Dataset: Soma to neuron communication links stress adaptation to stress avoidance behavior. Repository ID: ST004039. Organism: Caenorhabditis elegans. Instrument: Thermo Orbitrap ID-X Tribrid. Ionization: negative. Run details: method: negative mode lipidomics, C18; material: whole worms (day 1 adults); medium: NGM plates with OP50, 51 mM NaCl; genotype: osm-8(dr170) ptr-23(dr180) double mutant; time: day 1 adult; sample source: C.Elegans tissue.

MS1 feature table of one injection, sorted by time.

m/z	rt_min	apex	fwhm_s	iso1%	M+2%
425.327	1.24	9.6e4	18	-	-
509.028	1.24	8.9e4	18	-	-
471.260	1.24	8.9e4	24	-	-
473.273	1.24	8.8e4	12	-	-
339.217	1.24	7.7e4	29	-	-
545.297	1.24	6.0e4	35	-	-
325.148	1.29	1.1e5	11	-	-
313.097	1.32	3.7e5	11	-	-
446.203	1.32	2.3e5	15	-	-
514.018	1.32	9.7e4	8	-	-
448.095	1.34	2.7e5	14	22	-
294.124	1.34	2.3e5	11	-	-
413.197	1.34	2.0e5	18	34	-
499.092	1.34	1.5e5	15	23	-
421.076	1.34	1.3e5	14	-	-
531.157	1.34	8.2e4	15	-	-
559.152	1.34	5.4e4	11	-	-
346.260	1.34	5.0e4	12	-	-
279.109	1.37	1.2e5	9	-	-
498.262	1.37	1.1e5	8	-	-
423.073	1.37	5.6e4	14	-	-
448.063	1.39	8.9e4	12	-	-
267.196	1.42	9.4e4	35	-	-
306.113	1.42	4.2e4	9	-	-
474.262	1.44	1.3e5	8	-	-
545.173	1.44	5.8e4	12	-	-
487.233	1.44	4.6e4	14	-	-
360.046	1.47	1.7e5	12	-	-
300.025	1.47	1.4e5	12	-	-
361.044	1.47	1.3e5	12	-	-
301.023	1.47	1.0e5	12	-	-
467.243	1.49	1.5e5	15	-	-
547.077	1.49	1.1e5	12	-	-
574.315	1.52	1.5e5	11	26	-
450.262	1.54	1.8e5	9	26	-
389.290	1.54	5.2e4	21	-	-
494.288	1.54	4.2e4	11	-	-
468.247	1.57	6.0e4	14	-	-
394.940	1.57	5.1e4	9	-	-
362.132	1.57	5.0e4	11	-	-
279.196	1.57	4.2e4	40	-	-
379.143	1.59	1.5e5	12	-	-
415.120	1.59	9.7e4	11	-	-
314.077	1.59	8.5e4	14	-	-
439.164	1.59	8.1e4	12	-	-
525.201	1.59	7.9e4	12	-	-
493.136	1.59	6.3e4	9	-	-
315.075	1.59	5.9e4	14	-	-
334.919	1.59	5.8e4	11	-	-
417.117	1.59	4.2e4	8	-	-
315.196	1.62	3.3e5	15	27	-
297.047	1.62	1.7e5	15	-	-
442.139	1.62	1.5e5	12	-	-
550.315	1.65	5.8e4	12	-	-
354.091	1.65	5.4e4	11	-	-
754.393	1.67	1.0e5	20	41	-
508.062	1.70	6.2e4	21	-	-
279.163	1.70	4.9e4	6	-	-
311.168	1.72	6.7e4	12	-	-
507.030	1.75	3.6e5	21	-	-
445.066	1.75	2.2e5	18	25	-
453.156	1.75	1.1e5	12	-	-
476.278	1.75	6.5e4	6	-	-
522.114	1.75	5.4e4	24	-	-
473.274	1.75	4.4e4	6	-	-
301.217	1.77	8.1e4	15	-	-
575.108	1.77	5.0e4	11	-	-
314.234	1.80	2.6e5	12	22	-
315.254	1.80	1.2e5	23	-	-
283.079	1.80	5.8e4	12	-	-
603.303	1.80	5.2e4	17	-	-
586.315	1.80	5.0e4	11	-	-
485.239	1.80	4.6e4	43	-	-
580.266	1.82	9.5e4	11	-	-
526.294	1.82	5.3e4	11	-	-
333.228	1.82	5.2e4	9	-	-
302.234	1.85	1.6e5	9	-	-
682.333	1.85	1.4e5	14	33	-
475.114	1.85	1.3e5	6	-	-
296.223	1.85	5.7e4	9	-	-
538.315	1.87	2.5e5	9	30	-
324.116	1.87	9.9e4	12	-	-
383.138	1.90	3.4e5	11	-	-
317.212	1.90	2.4e5	35	24	-
698.367	1.90	1.2e5	21	41	-
421.226	1.93	1.9e5	6	-	-
365.109	1.95	7.9e4	15	-	-
464.278	1.95	6.4e4	9	-	-
383.222	1.95	4.5e4	6	-	-
474.262	1.98	3.2e5	14	32	-
436.247	1.98	1.2e5	8	-	-
276.160	1.98	7.3e4	11	-	-
579.303	1.98	4.4e4	29	-	-
462.262	2.00	1.3e5	6	-	-
303.153	2.00	9.5e4	11	-	-
441.249	2.00	4.5e4	56	-	-
302.985	2.00	4.2e4	27	-	-
293.212	2.03	2.8e5	20	26	-
526.315	2.03	2.2e5	9	27	-
526.258	2.03	8.9e4	8	-	-
564.330	2.03	7.8e4	12	-	-
405.249	2.05	1.1e5	12	-	-
376.249	2.08	8.7e4	12	-	-
585.008	2.08	4.5e4	35	-	-
325.184	2.10	9.5e4	15	-	-
321.243	2.10	9.3e4	24	-	-
346.144	2.10	7.7e4	15	-	-
268.228	2.10	7.7e4	11	-	-
385.202	2.10	6.5e4	11	-	-
424.247	2.13	2.7e5	8	-	-
644.402	2.13	5.4e4	23	-	-
559.312	2.13	4.4e4	81	-	-
980.513	2.13	4.2e4	67	-	-
450.262	2.15	2.5e5	8	-	-
351.166	2.15	1.4e5	11	-	-
455.301	2.15	5.7e4	24	-	-
353.306	2.15	5.2e4	23	-	-
445.280	2.15	4.4e4	52	-	-
352.249	2.18	1.3e5	11	-	-
551.307	2.18	4.3e4	56	-	-
455.265	2.18	4.3e4	50	-	-
534.283	2.18	4.2e4	9	-	-
473.283	2.20	2.2e5	30	-	-
372.275	2.20	1.2e5	12	-	-
684.349	2.20	6.1e4	18	-	-
429.285	2.20	5.0e4	90	-	-
756.408	2.20	4.9e4	21	-	-
607.297	2.20	4.5e4	32	-	-
316.249	2.23	3.5e5	12	28	-
374.044	2.23	3.5e5	12	-	-
375.042	2.23	2.6e5	12	15	-
310.239	2.23	6.6e4	12	-	-
309.243	2.23	5.7e4	30	-	-
317.155	2.23	5.5e4	15	-	-
605.318	2.23	5.2e4	79	-	-
964.518	2.23	4.5e4	38	-	-
427.055	2.23	4.4e4	15	-	-
312.254	2.26	1.1e5	11	-	-
257.212	2.26	8.5e4	32	-	-
516.158	2.26	6.2e4	11	-	-
397.223	2.26	4.7e4	44	-	-
378.265	2.28	1.8e5	14	32	-
750.398	2.28	7.1e4	18	-	-
581.049	2.28	5.6e4	52	-	-
758.424	2.28	4.7e4	24	-	-
535.239	2.28	4.2e4	20	-	-
254.220	2.28	4.2e4	90	-	-
292.090	2.31	1.5e5	14	-	-
547.239	2.31	4.5e4	64	-	-
425.291	2.31	4.4e4	27	-	-
438.262	2.33	3.2e5	9	-	-
561.255	2.33	4.5e4	69	-	-
361.133	2.36	2.6e5	15	-	-
285.243	2.36	9.1e4	26	-	-
368.088	2.36	6.5e4	27	-	-
700.383	2.36	5.7e4	32	-	-
369.086	2.36	5.7e4	23	-	-
373.259	2.36	5.2e4	46	-	-
383.138	2.36	5.0e4	12	-	-
433.317	2.36	4.9e4	14	-	-
319.228	2.38	1.7e5	21	-	-
764.414	2.38	9.8e4	21	45	-
250.145	2.38	8.9e4	14	-	-
507.281	2.38	4.1e4	93	-	-
489.268	2.41	2.2e5	9	32	-
575.108	2.41	8.2e4	14	-	-
732.409	2.41	6.0e4	27	-	-
740.414	2.41	5.8e4	15	-	-
330.265	2.41	5.7e4	9	-	-
622.333	2.41	5.3e4	8	-	-
473.202	2.41	5.3e4	66	-	-
982.528	2.43	4.8e4	53	-	-
433.066	2.46	1.8e5	11	23	-
558.281	2.46	1.2e5	8	-	-
487.291	2.46	5.6e4	70	-	-
469.229	2.46	4.5e4	23	-	-
389.291	2.46	4.3e4	18	-	-
519.317	2.46	4.2e4	12	-	-
575.344	2.46	4.2e4	76	-	-
493.033	2.48	7.9e4	21	-	-
433.012	2.48	4.9e4	12	-	-
561.328	2.48	4.9e4	23	-	-
565.068	2.51	1.6e5	8	-	-
660.349	2.51	9.2e4	11	-	-
377.164	2.51	7.6e4	14	-	-
532.304	2.54	1.8e5	8	-	-
367.089	2.56	3.6e5	27	-	-
339.200	2.56	6.7e4	15	-	-
491.213	2.56	5.2e4	101	-	-
295.228	2.59	2.6e5	34	23	-
506.288	2.59	1.6e5	6	-	-
620.356	2.59	9.5e4	6	-	-
272.231	2.59	5.6e4	14	-	-
690.398	2.59	5.4e4	55	-	-
418.216	2.59	5.1e4	88	-	-
638.367	2.59	4.4e4	8	-	-
457.317	2.59	4.3e4	61	-	-
448.227	2.59	4.1e4	23	-	-
501.074	2.61	2.4e5	24	-	-
430.353	2.61	1.5e5	8	-	-
